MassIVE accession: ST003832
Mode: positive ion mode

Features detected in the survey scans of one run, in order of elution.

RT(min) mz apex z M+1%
14.12 381.220 4.4e4 - -
14.12 87.079 4.0e4 - -
14.15 184.130 3.2e5 - -
14.15 175.181 1.5e5 - -
14.15 116.071 1.2e5 - -
14.15 238.115 7.7e4 - -
14.15 175.107 6.8e4 - -
14.15 349.230 5.6e4 - -
14.15 371.212 5.6e4 - -
14.15 186.134 5.6e4 - -
14.15 179.090 4.8e4 - -
14.15 235.056 4.8e4 - -
14.15 359.238 4.5e4 - -
14.15 122.084 4.3e4 - -
14.15 248.123 3.9e4 - -
14.17 175.111 2.9e5 - -
14.17 219.083 2.4e5 1 7
14.17 83.060 2.1e5 - -
14.17 185.118 1.6e5 - -
14.17 185.193 6.4e4 - -
14.17 175.134 4.7e4 - -
14.17 280.136 3.8e4 - -
14.20 207.109 3.0e5 - -
14.20 175.125 3.0e5 - -
14.20 89.107 2.4e5 - -
14.20 129.139 2.1e5 - -
14.20 185.134 1.6e5 - -
14.20 229.091 1.1e5 - -
14.20 185.060 6.6e4 - -
14.20 205.086 3.7e4 - -
14.23 167.104 1.2e5 - -
14.23 175.090 5.4e4 - -
14.23 193.143 4.8e4 - -
14.25 185.119 1.3e5 - -
14.25 175.060 5.5e4 - -
14.30 218.186 1.9e5 - -
14.33 250.988 5.8e4 - -
14.33 162.009 4.3e4 - -
14.35 714.642 4.5e4 - -
14.38 89.107 4.0e5 - -
14.38 138.056 1.1e5 - -
14.38 176.139 1.0e5 - -
14.38 179.035 8.7e4 - -
14.38 181.034 3.9e4 - -
14.41 123.040 1.5e5 - -
14.41 779.517 3.8e4 - -
14.43 164.067 1.7e5 - -
14.46 128.954 3.0e5 - -
14.48 142.948 7.5e4 - -
14.48 349.040 4.2e4 - -
14.51 371.022 5.0e4 - -
14.53 366.066 5.7e4 - -
14.59 156.991 3.8e4 - -
15.08 128.954 3.2e5 - -
15.26 128.954 3.2e5 - -
15.26 180.044 4.9e4 - -
15.26 400.887 4.8e4 - -
15.52 89.071 4.3e4 - -
15.60 257.933 6.2e4 - -
15.62 172.133 2.1e5 - -
15.73 146.980 3.3e5 - -
15.80 244.190 9.7e4 - -
15.91 331.001 5.7e4 - -
15.91 193.002 3.8e4 - -
15.98 322.910 4.9e4 - -
16.09 128.954 3.4e5 - -
16.11 119.082 3.1e5 1 4
16.11 276.195 2.5e5 1 20
16.11 163.071 1.7e5 1 7
16.11 155.107 4.4e4 - -
16.48 97.991 4.6e4 - -
16.50 176.103 1.8e5 1 6
16.71 146.093 4.3e4 - -
17.02 146.980 4.4e5 - -
17.10 164.103 2.9e5 - -
17.25 233.915 5.5e4 - -
17.28 179.035 9.6e4 - -
17.28 103.955 6.9e4 - -
17.31 235.913 4.6e4 - -
17.43 351.937 9.4e4 - -
17.43 274.994 7.3e4 - -
17.51 166.090 1.5e5 - -
17.51 375.937 6.2e4 - -
17.51 221.017 5.2e4 - -
17.56 176.139 5.9e4 - -
17.59 143.040 1.1e5 - -
17.59 181.034 3.8e4 - -
17.62 197.017 8.2e4 - -
17.67 273.960 5.6e4 - -
17.75 452.880 4.7e4 - -
17.77 144.928 1.6e5 - -
17.87 367.093 6.5e4 - -
17.90 374.903 1.2e5 1 17
17.93 418.893 3.8e4 - -
17.95 297.960 6.9e4 - -
18.03 296.926 7.6e4 - -
18.06 184.889 8.7e4 - -
18.06 202.922 8.1e4 - -
18.06 164.930 5.9e4 - -
18.06 362.897 4.2e4 - -
18.08 186.944 1.0e5 1 14
18.08 226.936 8.1e4 - -
18.08 224.881 6.4e4 - -
18.08 218.949 5.6e4 - -
18.08 290.884 5.2e4 - -
18.11 292.908 6.9e4 - -
18.13 158.165 1.8e5 1 10
18.21 149.023 3.9e5 - -
18.29 129.139 4.2e5 - -
18.29 168.938 1.3e5 - -
18.29 286.928 8.7e4 - -
18.31 163.039 4.4e4 - -
18.36 74.060 1.0e5 - -
18.36 253.931 7.2e4 - -
18.36 75.200 5.6e4 - -
18.36 99.055 5.2e4 - -
18.36 70.315 4.6e4 - -
18.38 801.814 2.5e5 - -
18.38 128.967 1.4e5 - -
18.38 865.285 1.3e5 - -
18.38 73.195 8.3e4 - -
18.38 358.881 8.0e4 - -
18.38 700.796 7.5e4 - -
18.38 171.099 6.5e4 - -
18.38 210.943 6.1e4 - -
18.38 582.273 5.5e4 - -
18.41 84.963 3.1e5 - -
18.41 718.832 1.6e5 - -
18.41 128.798 1.5e5 - -
18.41 70.753 8.4e4 - -
18.43 946.793 3.7e5 - -
18.43 862.810 3.2e5 - -
18.43 128.963 2.8e5 - -
18.43 531.832 2.7e5 - -
18.43 770.312 2.4e5 - -
18.43 235.012 2.3e5 - -
18.43 637.795 2.3e5 - -
18.43 292.876 2.0e5 - -
18.43 793.764 1.9e5 - -
18.43 315.906 1.9e5 - -
18.43 594.833 1.8e5 - -
18.43 897.756 1.7e5 - -
18.43 656.831 1.6e5 - -
18.43 72.757 1.6e5 - -
18.43 382.904 1.5e5 - -
18.43 70.315 1.5e5 - -
18.43 169.004 1.3e5 - -
18.43 75.055 1.1e5 - -
18.43 79.646 9.0e4 - -
18.43 226.905 8.3e4 - -
18.43 91.420 8.1e4 - -
18.43 217.107 7.6e4 - -
18.46 128.945 4.0e5 - -
18.46 487.868 3.6e5 - -
18.46 320.904 3.2e5 - -
18.46 645.810 3.1e5 - -
18.46 633.850 2.8e5 - -
18.46 404.886 2.8e5 - -
18.46 979.766 2.6e5 - -
18.46 877.746 2.6e5 - -
18.46 739.813 2.4e5 - -
18.46 616.813 1.7e5 - -
18.46 104.008 1.6e5 - -
18.46 435.855 1.3e5 - -
18.46 356.913 1.2e5 - -
18.46 75.200 1.1e5 - -
18.48 948.765 4.6e5 - -
18.48 718.801 4.3e5 - -
18.48 499.827 3.0e5 - -
18.48 169.980 2.9e5 - -
18.48 855.764 2.7e5 - -
18.48 699.795 2.6e5 1 53
18.48 519.838 2.6e5 - -
18.48 771.783 2.5e5 - -
18.48 981.739 2.3e5 - -
18.48 466.887 2.1e5 - -
18.48 634.850 1.9e5 - -
18.48 250.949 1.7e5 - -
18.48 317.916 1.6e5 - -
18.48 340.715 1.1e5 - -
18.48 82.026 9.1e4 - -
18.48 80.085 7.5e4 - -
18.51 634.819 4.5e5 - -
18.51 917.765 4.5e5 - -
18.51 571.850 4.0e5 1 58
18.51 729.792 3.6e5 - -
18.51 717.831 3.5e5 - -
18.51 601.847 3.4e5 - -
18.51 442.901 3.3e5 - -
18.51 550.838 3.3e5 - -
18.51 835.755 2.3e5 - -
18.51 751.773 2.2e5 - -
18.51 316.920 2.1e5 - -
18.51 812.303 1.9e5 - -
18.51 77.641 7.0e4 - -
18.51 245.233 6.7e4 - -
18.53 274.925 4.3e5 - -
18.53 937.776 4.2e5 - -
18.53 802.783 3.5e5 - -
18.53 959.756 3.4e5 - -
18.53 426.868 2.6e5 - -
18.53 740.783 2.2e5 - -
18.53 413.265 2.0e5 - -
18.53 888.740 2.0e5 - -
18.53 919.738 1.9e5 - -
18.53 695.850 1.5e5 - -
18.53 845.274 1.3e5 - -
18.53 248.931 1.2e5 - -
18.53 73.196 1.2e5 - -
18.53 100.752 9.2e4 - -
18.53 89.416 7.1e4 - -
18.53 84.970 6.5e4 - -
18.55 886.764 3.9e5 - -
18.55 561.828 2.9e5 - -
18.55 488.842 2.8e5 - -
18.55 209.972 2.4e5 - -
18.55 572.806 2.0e5 - -
18.55 234.825 1.9e5 - -
18.55 762.764 1.8e5 - -
18.55 274.791 1.6e5 - -
18.55 528.855 1.5e5 - -
18.58 758.819 4.0e5 - -
18.58 656.801 4.0e5 - -
18.58 234.908 3.9e5 - -
18.58 541.819 3.7e5 - -
18.58 603.819 3.6e5 - -
18.58 910.721 3.5e5 - -
18.58 687.800 3.4e5 - -
18.58 583.810 3.3e5 - -
18.58 677.813 3.2e5 1 47
18.58 509.850 3.0e5 - -
18.58 678.770 3.0e5 - -
18.58 711.755 3.0e5 - -
18.58 976.666 2.7e5 - -
18.58 813.774 2.7e5 - -
18.58 824.765 2.3e5 - -
18.58 781.302 2.2e5 - -
18.58 739.313 2.1e5 - -
18.58 83.060 2.0e5 - -
18.58 972.720 2.0e5 - -
18.58 697.321 1.9e5 - -
18.58 823.295 1.9e5 - -
18.58 655.330 1.7e5 - -
18.58 783.777 1.6e5 - -
18.58 77.642 1.5e5 - -
18.58 939.748 1.5e5 - -
18.58 759.320 1.2e5 - -
18.58 88.978 1.0e5 - -
18.58 80.085 7.9e4 - -
18.58 103.955 7.6e4 - -
18.58 114.091 6.7e4 - -
18.60 791.792 4.6e5 - -
18.60 848.718 4.5e5 - -
18.60 487.842 4.5e5 - -
18.60 842.801 3.9e5 - -
18.60 106.972 3.8e5 - -
18.60 274.897 3.6e5 - -
18.60 870.701 3.4e5 - -
18.60 625.788 3.4e5 - -
18.60 488.869 3.3e5 - -
18.60 667.793 3.2e5 - -
18.60 593.832 3.1e5 - -
18.60 907.777 3.0e5 - -
18.60 234.077 3.0e5 - -
18.60 709.783 3.0e5 - -
18.60 926.784 2.8e5 - -
18.60 84.963 2.8e5 - -
18.60 105.042 2.6e5 - -
18.60 550.870 2.6e5 - -
18.60 526.832 2.5e5 - -
18.60 970.746 2.5e5 - -
18.60 708.311 2.5e5 - -
18.60 168.939 2.5e5 - -
18.60 466.841 2.4e5 - -
18.60 234.933 2.4e5 - -
18.60 549.869 2.4e5 - -
18.60 885.796 2.3e5 - -
18.60 889.745 2.3e5 - -
18.60 128.939 2.3e5 - -
18.60 128.970 2.2e5 - -
18.60 72.758 2.2e5 - -
18.60 559.856 2.1e5 - -
18.60 528.888 2.1e5 - -
18.60 381.903 2.1e5 - -
18.60 235.014 2.1e5 - -
18.60 422.884 2.0e5 - -
18.60 728.321 2.0e5 2 64
18.60 510.851 1.9e5 - -
18.60 740.814 1.9e5 - -
18.60 275.032 1.8e5 - -
18.60 770.812 1.6e5 - -
18.60 876.277 1.5e5 - -
18.60 70.315 1.4e5 - -
18.60 253.931 1.2e5 - -
18.60 82.089 1.1e5 - -
18.60 101.060 1.0e5 - -
18.63 128.961 3.9e5 - -
18.63 170.950 3.4e5 - -
18.63 866.758 3.3e5 - -
18.63 593.806 2.3e5 - -
18.63 212.033 1.9e5 - -
18.63 398.885 1.9e5 - -
18.63 700.768 1.7e5 - -
18.63 731.753 1.6e5 - -
18.63 994.703 1.3e5 - -
18.63 142.967 1.2e5 - -
18.63 686.329 1.2e5 - -
18.63 961.727 1.2e5 - -
18.63 247.166 8.9e4 - -
18.63 100.112 6.5e4 - -
18.65 234.927 4.5e5 - -
18.65 539.847 3.9e5 - -
18.65 594.803 3.6e5 - -
18.65 823.795 2.1e5 - -
18.65 298.922 1.9e5 - -
18.65 168.952 1.9e5 - -
18.65 837.726 1.4e5 - -
18.65 854.293 9.2e4 - -
18.68 833.784 4.2e5 - -
18.68 969.778 1.5e5 - -
18.68 590.856 1.1e5 - -
18.68 532.833 7.7e4 - -
18.68 210.943 5.8e4 - -
18.70 149.023 4.4e5 - -
18.70 235.011 2.0e5 - -
18.70 689.773 1.2e5 - -
18.70 380.849 1.2e5 - -
18.70 129.109 1.1e5 - -
18.70 147.169 1.1e5 - -
18.70 273.167 9.9e4 - -
18.70 199.180 9.9e4 - -
18.70 172.152 9.3e4 - -
18.70 82.089 7.2e4 - -
18.72 84.963 3.0e5 - -
18.72 168.940 1.7e5 - -
18.72 497.855 1.1e5 - -
18.75 180.964 1.7e5 - -
18.77 132.066 8.7e4 - -
18.77 102.974 3.8e4 - -
18.80 128.993 3.8e5 - -
18.80 536.166 8.6e4 1 42
18.80 292.907 7.3e4 - -
18.80 168.889 6.8e4 - -
18.80 169.005 6.0e4 - -
18.82 140.972 2.4e5 - -
18.82 279.159 1.2e5 - -
18.82 420.331 8.9e4 - -
18.82 313.143 8.4e4 - -
18.82 378.879 6.0e4 - -
18.85 420.318 1.3e5 - -
18.85 433.331 9.1e4 - -
18.85 418.870 4.0e4 - -
18.87 184.889 6.3e4 - -
18.87 101.071 5.8e4 - -
18.87 290.853 4.8e4 - -
18.87 241.154 4.4e4 - -
18.87 84.044 4.2e4 - -
18.87 582.272 3.7e4 - -
18.90 128.993 2.8e5 - -
18.90 120.066 5.4e4 - -
18.92 78.956 2.2e5 - -
18.92 138.091 6.0e4 - -
18.92 166.097 4.7e4 - -
18.95 90.091 7.8e4 - -
18.95 206.943 5.8e4 - -
18.95 158.165 5.2e4 - -
18.95 224.881 4.7e4 - -
18.97 74.096 8.4e4 - -
18.97 245.233 4.7e4 - -
19.00 334.873 3.7e5 1 3
19.00 418.856 1.9e5 - -
19.00 630.783 8.9e4 - -
19.00 74.060 6.9e4 - -
19.00 652.766 6.8e4 - -
19.00 75.055 6.2e4 - -
19.00 144.921 6.0e4 - -
19.00 838.765 4.9e4 - -
19.02 396.848 4.1e5 - -
19.02 462.820 2.8e5 - -
19.02 312.892 2.2e5 - -
19.02 568.784 1.5e5 - -
19.02 480.856 1.3e5 - -
19.02 502.813 1.3e5 - -
19.02 440.838 1.3e5 - -
19.02 502.838 1.0e5 - -
19.02 396.874 9.7e4 - -
19.02 542.858 9.5e4 - -
19.02 524.820 8.7e4 - -
19.02 670.802 8.7e4 - -
19.02 564.839 7.6e4 - -
19.02 586.820 7.0e4 - -
19.02 692.784 6.5e4 - -
19.02 648.820 6.3e4 - -
19.02 330.876 6.3e4 - -
19.02 608.803 6.1e4 - -
19.02 546.803 6.1e4 - -
19.02 230.140 5.8e4 - -
19.02 732.802 5.7e4 - -
19.02 754.784 5.1e4 - -
19.02 714.766 5.1e4 - -
